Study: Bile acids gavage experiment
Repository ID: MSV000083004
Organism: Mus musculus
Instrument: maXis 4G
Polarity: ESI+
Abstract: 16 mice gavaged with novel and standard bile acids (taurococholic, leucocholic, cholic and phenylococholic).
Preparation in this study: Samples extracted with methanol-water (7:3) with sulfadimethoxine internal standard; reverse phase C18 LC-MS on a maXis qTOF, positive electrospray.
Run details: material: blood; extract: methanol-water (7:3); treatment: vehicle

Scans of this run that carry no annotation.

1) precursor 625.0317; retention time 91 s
(393.965 46), (477.989 42), (540.005 123), (622.027 999), (623.032 314)

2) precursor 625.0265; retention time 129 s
(477.989 59), (540.002 138), (622.029 999), (623.031 248)

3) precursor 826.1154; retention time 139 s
(147.063 47), (188.070 810), (189.074 81), (205.094 277), (206.094 91), (237.110 47), (249.057 55), (334.046 45), (621.955 59), (622.033 999), (623.032 128)

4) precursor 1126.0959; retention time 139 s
(182.047 53), (188.069 460), (189.051 57), (189.075 218), (205.095 999), (206.099 132), (804.940 58), (921.978 93), (922.024 168), (922.361 50), (923.015 66)

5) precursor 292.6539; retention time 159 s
(86.099 68), (99.005 120), (110.072 999), (111.077 150), (116.035 102), (123.058 60), (123.119 62), (134.042 84), (153.100 62), (166.061 279), (178.131 151), (209.137 172), (220.106 326), (221.113 96), (223.154 245), (237.128 199), (246.124 57), (251.150 94)

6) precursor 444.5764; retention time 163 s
(84.083 237), (86.098 166), (102.055 144), (129.102 999), (145.062 223), (155.117 108), (161.090 94), (173.131 90), (185.163 702), (186.167 90), (187.067 155), (200.137 155), (201.123 139), (213.160 196), (226.122 90), (244.122 92), (274.101 83), (289.185 156)

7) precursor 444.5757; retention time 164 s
(84.084 148), (86.098 169), (117.063 104), (129.102 999), (130.107 104), (157.060 112), (161.092 164), (173.128 134), (183.113 124), (185.164 791), (187.072 188), (202.082 163), (228.133 123), (244.126 94), (274.095 158), (321.124 94), (339.137 176), (355.164 91)

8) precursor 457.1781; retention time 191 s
(110.070 60), (129.105 52), (136.080 112), (205.130 50), (208.114 50), (284.083 60), (291.154 51), (421.200 267), (457.182 999)

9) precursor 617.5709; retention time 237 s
(84.047 145), (102.055 246), (129.100 141), (159.094 808), (164.115 163), (166.060 459), (175.107 879), (186.089 377), (207.098 170), (209.137 185), (214.116 168), (220.107 323), (237.134 999), (238.137 226), (251.144 142), (288.135 132), (350.221 284), (351.217 187)

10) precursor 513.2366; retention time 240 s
(84.080 76), (110.070 179), (115.089 67), (155.178 79), (166.061 80), (173.130 68), (193.098 78), (235.118 331), (236.121 113), (237.122 999), (238.125 104), (239.120 70), (257.151 178), (263.106 118), (265.117 209), (285.131 139), (382.183 100), (485.233 70)

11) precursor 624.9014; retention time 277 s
(120.082 44), (393.964 44), (477.987 59), (540.005 144), (558.011 55), (622.030 999), (623.032 220)

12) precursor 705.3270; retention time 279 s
(110.071 75), (120.081 228), (129.102 75), (143.081 587), (144.082 78), (186.126 82), (191.086 999), (192.082 85), (219.076 183), (253.115 108), (261.158 149), (284.171 69), (381.190 76), (412.287 119), (482.240 97), (482.270 153), (644.019 233), (645.013 97)

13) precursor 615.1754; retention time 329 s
(148.006 131), (171.114 44), (208.061 60), (227.143 68), (337.247 307), (338.251 136), (395.258 56), (462.263 683), (463.265 252), (464.261 70), (480.272 138), (484.248 71), (498.299 56), (502.264 49), (520.261 45), (556.161 98), (557.157 52), (615.180 999)

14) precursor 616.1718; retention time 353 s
(126.023 52), (148.004 155), (208.062 48), (337.250 213), (338.254 66), (395.255 66), (462.267 534), (463.268 246), (464.264 57), (480.274 124), (481.282 51), (484.248 56), (498.287 55), (502.256 151), (520.269 67), (557.163 344), (558.165 127), (616.175 999)

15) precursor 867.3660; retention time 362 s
(119.086 60), (133.059 54), (226.145 51), (264.104 53), (324.148 50), (391.810 50), (437.192 225), (453.165 999), (454.177 250), (455.172 171), (463.245 50), (524.285 52), (536.246 53), (627.272 54), (800.322 51), (831.371 46)

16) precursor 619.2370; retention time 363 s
(148.004 555), (393.969 208), (395.252 392), (396.269 150), (413.971 207), (437.193 125), (455.978 114), (477.987 222), (484.248 552), (485.250 120), (502.262 265), (503.255 102), (520.278 275), (540.008 999), (557.160 134), (558.016 207), (616.178 272), (617.180 249)

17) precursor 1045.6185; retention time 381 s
(104.110 157), (184.071 559), (483.230 73), (483.265 81), (502.301 131), (520.338 999), (521.341 374), (522.345 133), (524.274 131), (526.299 107), (542.322 468), (543.318 295), (544.334 339), (546.275 80), (548.266 153), (566.328 116), (568.343 139), (569.351 84)

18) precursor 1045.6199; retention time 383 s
(104.107 101), (184.072 108), (520.337 999), (521.339 424), (522.344 133), (542.320 168), (543.321 50), (544.336 98)

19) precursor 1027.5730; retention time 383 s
(104.107 278), (184.074 296), (216.065 95), (361.272 168), (385.270 189), (484.285 147), (502.293 594), (503.292 191), (508.279 163), (509.340 94), (520.340 727), (521.338 846), (522.347 469), (524.289 153), (524.370 109), (526.291 999), (527.298 283), (542.316 219)

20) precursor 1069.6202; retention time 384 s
(104.108 349), (184.072 293), (520.334 516), (521.344 474), (522.342 250), (523.353 81), (542.318 203), (543.322 63), (544.339 999), (545.341 498), (546.345 238), (566.317 197), (567.329 56), (568.338 659), (569.343 264), (570.342 67), (1065.672 57), (1066.688 75)

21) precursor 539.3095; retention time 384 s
(104.108 325), (146.982 58), (184.072 129), (483.246 999), (484.250 92)

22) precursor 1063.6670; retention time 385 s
(104.108 183), (184.075 87), (483.244 44), (520.337 999), (521.344 313), (522.338 74), (542.320 419), (543.323 100), (544.337 776), (545.343 264), (546.342 41), (566.318 71), (568.337 42), (1061.649 80), (1063.670 315)

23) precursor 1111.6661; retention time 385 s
(104.107 409), (184.073 130), (483.243 72), (507.242 110), (520.332 283), (521.341 78), (542.318 488), (543.328 204), (544.337 999), (545.342 282), (566.316 680), (567.324 246), (568.333 963), (569.339 274), (590.321 408), (591.327 159), (1109.664 260), (1111.665 279)

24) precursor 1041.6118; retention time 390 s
(104.108 73), (184.073 999), (185.076 127), (337.270 42), (496.340 960), (497.343 220), (498.350 103), (504.267 41), (518.326 272), (519.313 69), (519.341 72), (520.329 91), (522.291 67), (544.357 46)

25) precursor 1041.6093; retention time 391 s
(184.073 669), (197.074 52), (245.220 56), (318.055 48), (337.262 119), (435.260 50), (459.243 53), (478.325 54), (496.334 999), (497.348 236), (506.228 47), (518.315 204), (520.332 98), (522.281 79), (523.286 92), (542.325 67), (546.234 52), (592.266 65)

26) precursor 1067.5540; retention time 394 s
(104.108 134), (106.051 97), (184.072 110), (260.049 72), (337.267 122), (361.277 113), (459.258 59), (496.337 999), (497.334 321), (498.343 130), (518.318 618), (519.323 331), (520.331 65), (522.283 374), (523.284 76), (526.309 57), (546.282 210), (547.288 62)

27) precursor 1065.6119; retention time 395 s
(104.108 141), (184.072 70), (496.337 999), (497.342 250), (498.348 51), (518.318 663), (519.322 220), (520.325 41)

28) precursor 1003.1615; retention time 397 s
(104.110 174), (184.072 59), (190.103 54), (481.317 80), (496.337 999), (497.341 274), (498.358 98), (518.319 670), (519.312 121), (519.343 94), (546.344 70), (599.437 61), (991.669 419), (992.674 302), (993.686 64)

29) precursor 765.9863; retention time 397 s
(104.108 161), (184.070 75), (459.243 112), (518.320 999), (519.321 211), (520.328 47)

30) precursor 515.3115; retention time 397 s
(104.107 337), (146.981 64), (313.269 47), (459.245 999), (460.249 73)

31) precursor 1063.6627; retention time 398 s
(104.108 354), (184.069 58), (459.253 61), (496.340 467), (497.343 111), (518.319 999), (519.320 248), (568.331 181), (569.337 81), (570.339 43), (1063.662 58)

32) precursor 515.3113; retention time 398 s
(104.108 372), (146.981 71), (313.270 71), (459.245 999), (460.254 60)

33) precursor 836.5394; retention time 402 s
(104.108 214), (184.070 43), (459.248 203), (460.251 70), (518.318 999), (519.323 291), (520.330 60), (544.328 86)

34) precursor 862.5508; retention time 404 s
(79.056 57), (104.109 677), (183.145 72), (184.072 118), (277.089 40), (459.244 65), (485.261 478), (486.264 137), (487.274 81), (518.323 57), (528.267 45), (542.273 41), (544.254 45), (544.334 999), (545.329 285), (546.354 42)

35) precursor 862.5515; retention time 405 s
(86.100 58), (104.108 417), (105.106 71), (184.075 155), (195.099 44), (485.211 49), (485.259 529), (486.266 145), (487.274 68), (522.358 49), (544.333 999), (545.342 350), (546.345 40)

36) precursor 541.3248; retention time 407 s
(104.108 454), (184.072 49), (485.260 999), (486.262 54)

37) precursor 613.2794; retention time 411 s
(125.001 73), (126.021 75), (184.071 999), (185.074 124), (201.117 55), (222.112 45), (337.252 206), (338.260 79), (366.897 46), (462.262 440), (463.265 88), (478.260 56), (480.283 54), (482.283 46), (485.247 47), (486.259 48), (516.302 66), (527.222 43)

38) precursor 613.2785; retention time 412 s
(104.109 92), (123.042 140), (126.024 96), (184.073 999), (185.071 135), (208.056 81), (227.145 73), (309.257 95), (319.244 135), (337.247 82), (338.250 112), (393.198 74), (462.268 802), (463.269 286), (478.268 81), (480.277 128), (485.256 81), (516.320 85)

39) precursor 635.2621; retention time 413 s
(86.099 55), (123.116 52), (148.002 118), (150.042 64), (184.073 999), (195.141 50), (236.925 50), (297.026 50), (361.279 58), (395.262 102), (484.253 151), (485.248 84), (496.339 52), (502.168 57), (502.259 86), (520.263 139), (521.258 93), (538.286 62)

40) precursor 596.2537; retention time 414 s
(115.039 48), (126.024 93), (184.072 999), (185.078 48), (185.131 54), (199.148 92), (208.062 52), (229.162 60), (313.273 48), (319.243 176), (337.253 296), (338.249 121), (453.323 88), (460.251 45), (462.267 522), (463.274 90), (464.271 70), (478.257 73)

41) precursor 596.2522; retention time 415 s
(184.072 999), (199.149 42), (208.062 62), (319.241 44), (337.254 123), (338.255 96), (462.262 202), (463.255 47), (464.269 43)

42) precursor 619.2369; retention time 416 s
(148.002 488), (184.072 999), (352.940 150), (393.969 137), (395.254 335), (413.981 190), (415.967 304), (416.940 195), (433.291 211), (475.986 393), (477.982 327), (486.253 217), (502.260 217), (504.276 220), (520.272 398), (521.266 195), (540.004 862), (558.014 631)

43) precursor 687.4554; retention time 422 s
(184.072 163), (343.224 199), (344.225 58), (349.209 78), (365.138 72), (365.159 85), (365.204 999), (366.138 93), (366.207 279), (367.168 42), (367.220 520), (368.223 150)

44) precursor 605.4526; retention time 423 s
(107.085 414), (119.086 387), (131.084 626), (133.102 333), (143.085 277), (157.102 492), (163.147 366), (171.118 403), (184.072 699), (185.131 374), (189.159 341), (195.116 319), (197.131 359), (227.179 295), (239.176 353), (251.181 313), (303.231 477), (605.460 999)

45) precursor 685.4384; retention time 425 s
(139.114 56), (184.071 271), (185.074 58), (243.092 68), (341.206 66), (343.229 99), (347.199 82), (349.204 64), (365.135 192), (365.202 999), (366.141 165), (366.206 283), (367.225 219), (473.245 60), (501.310 72), (541.334 94), (590.862 58), (622.024 95)

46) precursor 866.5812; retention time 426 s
(146.978 113), (184.076 328), (210.081 41), (217.086 40), (297.184 48), (311.157 43), (373.014 50), (419.271 44), (487.275 252), (488.273 67), (545.888 43), (546.276 65), (546.348 999), (547.356 297), (548.356 63), (616.362 41)

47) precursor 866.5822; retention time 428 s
(146.979 68), (184.077 96), (487.273 238), (488.284 67), (546.284 51), (546.352 999), (547.357 287)

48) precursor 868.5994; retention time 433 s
(104.109 226), (184.074 91), (487.279 238), (488.282 83), (546.353 999), (547.355 233), (548.357 48)

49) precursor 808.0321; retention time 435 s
(104.109 176), (105.113 43), (184.071 105), (487.286 57), (546.352 999), (547.350 332)

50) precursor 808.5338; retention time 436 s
(104.107 99), (184.074 150), (487.281 100), (546.352 999), (547.352 221), (805.524 45)

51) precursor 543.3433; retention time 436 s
(104.108 435), (146.980 73), (487.277 999), (488.280 98)

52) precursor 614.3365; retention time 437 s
(104.107 356), (123.042 82), (148.004 159), (164.997 70), (184.074 72), (208.065 76), (227.176 91), (337.250 292), (341.304 172), (395.250 77), (462.204 128), (462.265 421), (463.269 268), (487.276 999), (488.281 195), (502.257 85), (546.352 140), (547.363 85)

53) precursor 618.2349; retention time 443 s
(143.104 289), (148.003 315), (179.104 227), (184.071 460), (236.133 237), (262.109 237), (331.946 230), (359.229 305), (377.249 260), (393.260 234), (393.967 467), (395.252 587), (413.968 234), (455.982 503), (484.246 850), (500.260 276), (520.267 999), (540.005 522)

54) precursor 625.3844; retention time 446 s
(86.097 96), (184.074 999), (185.071 73), (540.008 105), (558.013 48), (622.029 546), (623.025 177)

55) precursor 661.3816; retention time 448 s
(104.108 40), (184.072 999), (185.080 78), (477.323 118), (542.261 103), (543.244 100), (599.323 49), (601.326 83), (658.397 68)

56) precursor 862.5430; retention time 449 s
(86.098 62), (89.062 52), (133.089 132), (135.014 67), (151.066 58), (158.964 65), (181.081 56), (184.073 999), (185.076 79), (282.016 51), (293.198 57), (541.102 54), (644.006 56), (662.226 55), (665.425 60), (846.552 111)

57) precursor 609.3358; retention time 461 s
(82.076 26), (88.039 19), (97.071 20), (99.044 30), (147.116 26), (165.094 23), (184.073 361), (185.078 42), (186.948 21), (212.130 22), (213.114 22), (240.092 25), (309.181 20), (337.251 23), (342.887 21), (373.183 20), (462.265 35), (609.340 999)

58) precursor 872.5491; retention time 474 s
(104.109 60), (181.115 55), (184.074 999), (185.076 59), (191.130 60), (226.941 58), (307.270 56), (332.061 104), (474.942 57), (559.369 70), (599.265 55), (768.502 87), (804.502 98), (809.477 67), (854.527 56), (870.528 77), (872.543 188)

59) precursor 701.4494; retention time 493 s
(184.072 712), (373.209 999), (374.211 194)

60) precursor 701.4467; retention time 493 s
(133.085 48), (184.072 999), (337.270 49), (373.209 441), (374.210 123), (439.335 77)

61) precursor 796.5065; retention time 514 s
(101.061 72), (104.105 63), (135.003 77), (146.981 87), (147.104 131), (151.084 61), (159.137 129), (177.112 192), (184.072 999), (191.124 123), (203.163 65), (205.139 73), (264.146 67), (293.196 83), (294.200 67), (613.451 65), (653.545 59), (728.528 83)

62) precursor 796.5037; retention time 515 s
(121.098 65), (133.089 96), (147.097 70), (158.094 78), (161.116 83), (177.112 104), (183.124 60), (184.073 999), (185.078 145), (191.128 66), (195.114 64), (216.192 57), (221.117 57), (231.137 87), (384.202 63), (420.981 58), (728.512 67), (792.552 95)

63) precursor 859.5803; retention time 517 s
(115.076 52), (133.089 148), (147.104 60), (173.024 57), (177.116 78), (184.072 999), (205.144 62), (208.134 63), (241.038 54), (244.983 52), (295.142 84), (368.118 57), (380.952 65), (496.339 75), (797.428 53), (841.611 78), (856.557 70), (859.588 79)

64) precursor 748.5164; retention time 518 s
(101.061 82), (109.097 57), (133.087 116), (141.095 62), (147.100 90), (159.138 97), (164.005 121), (184.074 999), (185.071 80), (189.151 80), (191.130 123), (221.139 117), (226.954 59), (277.222 63), (362.281 68), (385.276 66), (491.256 53), (703.931 53)

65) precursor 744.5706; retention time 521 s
(89.058 70), (133.085 82), (134.999 70), (173.104 57), (177.114 122), (180.100 47), (184.073 999), (185.077 107), (203.160 42), (263.122 45), (285.172 42), (286.988 50), (320.864 52), (363.206 47), (404.911 42), (501.373 50), (599.402 47), (695.420 47)

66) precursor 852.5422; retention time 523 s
(101.059 60), (103.075 129), (129.091 76), (134.086 70), (147.099 199), (184.073 999), (205.142 56), (206.054 79), (226.948 94), (254.164 69), (266.180 62), (785.583 55), (797.561 57), (850.520 74)

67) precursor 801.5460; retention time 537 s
(86.098 102), (89.055 69), (133.082 212), (138.093 66), (146.983 180), (173.119 62), (177.112 127), (184.072 999), (185.077 94), (191.126 77), (249.167 70), (283.020 60), (343.216 62), (599.505 96), (621.476 107), (622.501 80), (745.466 100), (745.501 101)

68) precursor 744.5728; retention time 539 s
(89.059 53), (103.075 65), (125.002 52), (129.096 59), (133.084 86), (135.005 70), (147.105 139), (177.111 83), (184.073 999), (191.124 189), (199.097 146), (200.952 53), (205.140 142), (217.179 52), (293.202 58), (439.199 53), (602.517 58), (604.546 64)

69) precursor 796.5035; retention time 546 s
(103.078 57), (133.086 216), (146.944 60), (147.102 166), (159.145 93), (174.979 59), (177.113 186), (184.074 999), (186.085 61), (191.128 154), (203.164 60), (205.142 112), (213.115 72), (219.159 61), (398.275 73), (627.472 79), (728.526 145), (780.565 94)

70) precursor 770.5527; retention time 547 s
(87.047 88), (89.063 70), (101.061 81), (101.098 59), (133.086 280), (147.103 129), (177.108 83), (184.071 999), (191.132 119), (199.094 65), (205.143 153), (213.114 63), (214.109 66), (219.162 74), (270.242 64), (364.881 73), (627.531 81), (631.487 67)

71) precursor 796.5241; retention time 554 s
(86.097 110), (103.076 132), (129.091 106), (133.086 254), (134.020 78), (135.003 106), (146.980 103), (147.100 276), (159.136 110), (169.084 79), (177.110 263), (184.073 999), (191.122 132), (226.944 135), (235.150 109), (314.994 94), (405.224 88), (439.283 81)

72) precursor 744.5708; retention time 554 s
(89.063 79), (103.075 114), (123.030 48), (133.086 168), (147.101 62), (160.143 47), (161.115 80), (174.953 52), (184.071 999), (185.071 105), (191.125 145), (200.952 51), (216.911 57), (247.193 49), (249.160 51), (258.151 51), (270.973 155), (284.183 47)

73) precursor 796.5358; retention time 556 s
(89.061 110), (99.081 89), (101.059 95), (133.086 241), (145.124 80), (146.981 106), (147.098 225), (161.117 83), (177.111 74), (184.072 999), (191.127 363), (205.142 82), (219.158 114), (226.948 135), (269.159 75), (345.185 74), (413.235 86), (729.511 71)

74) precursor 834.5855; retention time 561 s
(87.082 51), (89.061 128), (103.076 109), (105.116 52), (133.087 101), (134.068 45), (147.102 100), (177.116 93), (184.073 999), (187.115 45), (191.130 119), (236.139 46), (243.119 45), (279.173 76), (405.241 48), (417.242 57), (635.400 46), (777.472 47)
